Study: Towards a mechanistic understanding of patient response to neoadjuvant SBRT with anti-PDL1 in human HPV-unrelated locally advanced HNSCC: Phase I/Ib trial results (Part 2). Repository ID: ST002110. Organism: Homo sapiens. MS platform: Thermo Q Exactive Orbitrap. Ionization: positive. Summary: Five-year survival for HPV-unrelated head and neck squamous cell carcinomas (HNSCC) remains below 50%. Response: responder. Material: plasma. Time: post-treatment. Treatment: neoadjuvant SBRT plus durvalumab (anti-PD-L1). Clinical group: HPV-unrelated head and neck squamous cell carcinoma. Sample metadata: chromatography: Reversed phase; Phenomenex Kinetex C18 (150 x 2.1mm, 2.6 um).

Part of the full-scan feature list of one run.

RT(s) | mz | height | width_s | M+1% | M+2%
34 | 190.979 | 2.7e6 | 1 | - | -
34 | 149.953 | 1.7e6 | 1 | - | -
34 | 192.976 | 1.4e6 | 1 | - | -
34 | 194.975 | 9.9e5 | 1 | - | -
34 | 151.950 | 8.6e5 | 1 | - | -
34 | 153.948 | 5.1e5 | 1 | - | -
34 | 167.963 | 4.8e5 | 1 | - | -
34 | 124.040 | 6.3e5 | 2 | - | -
34 | 271.916 | 4.8e5 | 1 | - | -
34 | 81.520 | 2.0e7 | 1 | - | -
34 | 273.954 | 1.3e6 | 4 | - | -
34 | 185.023 | 1.1e6 | 4 | - | -
34 | 274.914 | 7.3e5 | 3 | - | -
34 | 162.007 | 6.7e5 | 4 | - | -
34 | 315.941 | 6.1e5 | 3 | - | -
35 | 265.015 | 2.4e6 | 2 | 27 | 27
35 | 192.062 | 1.6e6 | 3 | 10 | 12
35 | 241.999 | 1.6e6 | 2 | 28 | 26
35 | 169.046 | 9.2e5 | 3 | - | -
35 | 146.030 | 7.4e5 | 3 | - | -
35 | 74.032 | 6.7e5 | 3 | - | -
35 | 234.961 | 6.0e5 | 3 | - | -
35 | 91.542 | 5.9e5 | 3 | - | -
35 | 353.946 | 5.8e5 | 2 | 31 | 29
35 | 165.051 | 5.4e5 | 3 | - | -
35 | 299.962 | 5.0e5 | 2 | - | -
35 | 270.964 | 4.5e5 | 3 | - | -
36 | 151.035 | 3.9e7 | 3 | 3 | 14
36 | 82.537 | 3.3e7 | 3 | 1 | -
36 | 123.040 | 2.3e7 | 3 | 3 | 14
36 | 128.019 | 1.2e7 | 3 | 3 | 12
36 | 239.966 | 6.8e6 | 3 | 11 | 13
36 | 110.009 | 6.5e6 | 3 | 2 | 13
36 | 83.536 | 4.9e6 | 3 | - | -
36 | 280.993 | 4.7e6 | 3 | 13 | 14
36 | 100.024 | 4.6e6 | 3 | 2 | 13
36 | 94.545 | 4.6e6 | 3 | - | -
36 | 152.036 | 4.4e6 | 3 | 8 | 7
36 | 83.037 | 4.2e6 | 3 | - | -
36 | 257.977 | 3.0e6 | 3 | 10 | 15
36 | 124.041 | 2.8e6 | 3 | 5 | 5
36 | 82.014 | 2.6e6 | 3 | 13 | 14
36 | 164.067 | 2.5e6 | 3 | 11 | 13
36 | 141.051 | 2.1e6 | 3 | 11 | 13
36 | 83.039 | 2.0e6 | 3 | - | -
36 | 369.924 | 1.6e6 | 3 | 18 | 15
36 | 216.950 | 1.5e6 | 3 | 11 | 13
36 | 385.901 | 1.3e6 | 3 | - | -
36 | 129.020 | 1.2e6 | 3 | 9 | -
36 | 71.029 | 9.1e5 | 3 | - | -
36 | 118.035 | 6.9e5 | 3 | - | -
36 | 198.939 | 6.6e5 | 3 | - | -
36 | 95.545 | 6.5e5 | 3 | - | -
36 | 111.009 | 6.2e5 | 3 | - | -
36 | 141.006 | 6.1e5 | 3 | - | -
36 | 458.855 | 5.8e5 | 3 | - | -
36 | 101.025 | 4.9e5 | 3 | - | -
36 | 94.045 | 5.5e7 | 3 | 1 | -
36 | 167.013 | 5.4e7 | 4 | 5 | 1
36 | 122.547 | 1.5e7 | 2 | - | -
36 | 73.532 | 8.2e6 | 3 | - | -
36 | 95.044 | 7.9e6 | 3 | - | -
36 | 94.547 | 2.7e6 | 3 | - | -
36 | 130.086 | 2.2e6 | 3 | - | -
36 | 114.558 | 1.2e6 | 3 | - | -
36 | 120.981 | 1.1e6 | 4 | - | -
36 | 129.979 | 1.0e6 | 4 | - | -
36 | 74.531 | 8.9e5 | 3 | - | -
36 | 140.002 | 5.0e5 | 4 | - | -
36 | 231.065 | 4.3e5 | 2 | - | -
36 | 102.034 | 1.2e8 | 2 | 0 | 3
36 | 81.520 | 5.6e7 | 2 | - | -
36 | 125.986 | 5.3e7 | 4 | 3 | 1
36 | 70.013 | 2.0e7 | 2 | - | -
36 | 143.997 | 1.8e7 | 4 | 3 | 1
36 | 97.991 | 1.6e7 | 4 | 2 | -
36 | 102.535 | 1.0e7 | 2 | - | -
36 | 255.944 | 9.0e6 | 4 | 6 | -
36 | 147.113 | 5.8e6 | 3 | 6 | -
36 | 84.960 | 5.7e6 | 4 | - | -
36 | 296.970 | 4.0e6 | 3 | - | -
36 | 232.928 | 3.2e6 | 4 | 3 | -
36 | 82.022 | 3.1e6 | 2 | - | -
36 | 208.039 | 2.9e6 | 4 | 9 | -
36 | 214.917 | 2.6e6 | 4 | - | -
36 | 102.970 | 2.5e6 | 4 | - | -
36 | 133.097 | 2.2e6 | 3 | - | -
36 | 116.071 | 1.1e6 | 3 | - | -
36 | 171.005 | 9.4e5 | 4 | - | -
36 | 334.914 | 9.1e5 | 2 | - | -
36 | 266.927 | 9.0e5 | 2 | - | -
36 | 79.520 | 8.5e5 | 3 | - | -
36 | 307.953 | 7.8e5 | 2 | - | -
36 | 91.524 | 7.3e5 | 3 | - | -
36 | 250.938 | 5.8e5 | 4 | - | -
36 | 82.019 | 5.1e5 | 2 | - | -
36 | 344.875 | 4.9e5 | 3 | - | -
36 | 396.885 | 4.8e5 | 2 | - | -
37 | 90.526 | 1.1e8 | 4 | - | -
37 | 79.018 | 1.9e7 | 3 | - | -
37 | 139.018 | 1.1e7 | 4 | 4 | -
37 | 91.027 | 7.3e6 | 3 | - | -
37 | 152.947 | 3.2e6 | 2 | - | -
37 | 282.904 | 3.1e6 | 2 | - | -
37 | 350.892 | 2.9e6 | 2 | - | -
37 | 116.002 | 2.7e6 | 3 | - | -
37 | 92.522 | 2.7e6 | 2 | - | -
37 | 418.879 | 2.0e6 | 2 | - | -
37 | 102.532 | 1.5e6 | 4 | - | -
37 | 323.931 | 1.3e6 | 2 | - | -
37 | 83.517 | 1.2e6 | 2 | - | -
37 | 91.024 | 9.4e5 | 3 | - | -
37 | 103.032 | 7.7e5 | 2 | - | -
37 | 480.849 | 7.0e5 | 1 | - | -
37 | 412.862 | 7.0e5 | 1 | - | -
37 | 402.902 | 6.7e5 | 2 | - | -
37 | 70.514 | 6.4e5 | 3 | - | -
37 | 548.837 | 5.9e5 | 1 | - | -
37 | 104.523 | 4.8e5 | 3 | - | -
37 | 97.534 | 4.3e5 | 2 | - | -
37 | 99.531 | 1.1e7 | 4 | - | -
37 | 220.934 | 9.1e6 | 2 | 3 | -
37 | 88.023 | 2.8e6 | 3 | - | -
37 | 193.974 | 2.8e6 | 2 | - | -
37 | 486.866 | 1.4e6 | 2 | - | -
37 | 554.854 | 9.3e5 | 1 | - | -
37 | 170.958 | 8.4e5 | 2 | - | -
37 | 204.957 | 8.1e5 | 2 | - | -
37 | 100.033 | 8.1e5 | 3 | - | -
37 | 622.841 | 7.1e5 | 1 | - | -
37 | 690.828 | 5.8e5 | 2 | - | -
37 | 470.889 | 4.5e5 | 1 | - | -
37 | 288.921 | 1.1e7 | 2 | 4 | -
37 | 111.039 | 8.9e6 | 4 | - | -
37 | 356.909 | 4.1e6 | 2 | 4 | -
37 | 304.895 | 3.8e6 | 2 | 4 | 10
37 | 424.896 | 3.7e6 | 2 | 6 | -
37 | 156.077 | 2.5e6 | 3 | 7 | -
37 | 492.883 | 2.4e6 | 2 | - | -
37 | 440.870 | 1.9e6 | 2 | - | -
37 | 560.871 | 1.9e6 | 2 | - | -
37 | 372.883 | 1.5e6 | 2 | - | -
37 | 628.858 | 1.5e6 | 2 | - | -
37 | 272.944 | 1.3e6 | 2 | 14 | 20
37 | 508.857 | 1.2e6 | 2 | - | -
37 | 696.845 | 1.0e6 | 2 | - | -
37 | 576.845 | 1.0e6 | 2 | - | -
37 | 644.832 | 8.9e5 | 2 | 10 | -
37 | 764.833 | 7.8e5 | 2 | - | -
37 | 712.819 | 7.7e5 | 2 | - | -
37 | 111.541 | 6.8e5 | 3 | - | -
37 | 780.807 | 6.7e5 | 2 | 17 | -
37 | 340.931 | 6.6e5 | 2 | - | -
37 | 320.869 | 5.9e5 | 2 | - | -
37 | 236.908 | 5.5e5 | 2 | - | -
37 | 408.919 | 5.4e5 | 2 | - | -
37 | 456.844 | 5.3e5 | 1 | - | -
37 | 261.960 | 4.2e5 | 2 | - | -
38 | 175.119 | 1.9e6 | 4 | 6 | -
38 | 191.076 | 1.7e6 | 2 | - | -
38 | 185.115 | 1.7e6 | 4 | 8 | -
38 | 177.061 | 1.0e6 | 2 | - | -
38 | 169.095 | 9.8e5 | 2 | - | -
38 | 170.092 | 6.6e5 | 4 | - | -
38 | 178.059 | 6.0e5 | 3 | - | -
38 | 832.820 | 4.8e5 | 2 | - | -
38 | 161.128 | 4.7e5 | 4 | - | -
38 | 848.795 | 4.6e5 | 1 | - | -
38 | 155.079 | 4.4e5 | 2 | - | -
38 | 207.051 | 4.2e5 | 2 | - | -
38 | 634.875 | 3.5e6 | 2 | 9 | -
38 | 702.863 | 2.6e6 | 2 | 12 | -
38 | 854.811 | 1.5e6 | 1 | - | -
38 | 189.160 | 1.5e6 | 2 | 12 | -
38 | 838.837 | 1.3e6 | 1 | - | -
38 | 922.799 | 9.0e5 | 1 | - | -
38 | 906.825 | 6.9e5 | 1 | - | -
38 | 200.040 | 6.6e5 | 2 | - | -
38 | 327.051 | 5.8e5 | 2 | - | -
38 | 135.003 | 5.2e5 | 3 | - | -
38 | 684.842 | 4.8e5 | 1 | - | -
38 | 226.951 | 6.6e7 | 2 | 3 | 1
38 | 242.925 | 4.1e7 | 2 | 3 | 7
38 | 158.964 | 1.9e7 | 2 | 2 | 1
38 | 362.926 | 1.2e7 | 2 | 6 | 2
38 | 378.900 | 1.1e7 | 2 | 5 | 6
38 | 430.913 | 1.1e7 | 2 | 6 | 3
38 | 258.899 | 1.1e7 | 2 | 4 | 14
38 | 446.887 | 1.0e7 | 2 | 6 | 6
38 | 498.900 | 7.0e6 | 2 | 8 | 3
38 | 310.912 | 6.6e6 | 2 | 4 | 7
38 | 174.938 | 6.3e6 | 2 | 2 | 7
38 | 514.874 | 6.2e6 | 2 | 8 | 8
38 | 294.938 | 5.8e6 | 2 | 4 | -
38 | 566.888 | 4.7e6 | 2 | 9 | -
38 | 582.862 | 4.7e6 | 2 | 7 | 7
38 | 394.874 | 4.5e6 | 2 | 5 | 12
38 | 462.861 | 4.1e6 | 2 | 6 | 13
38 | 650.849 | 3.9e6 | 2 | 10 | 9
38 | 718.836 | 3.1e6 | 2 | 12 | 10
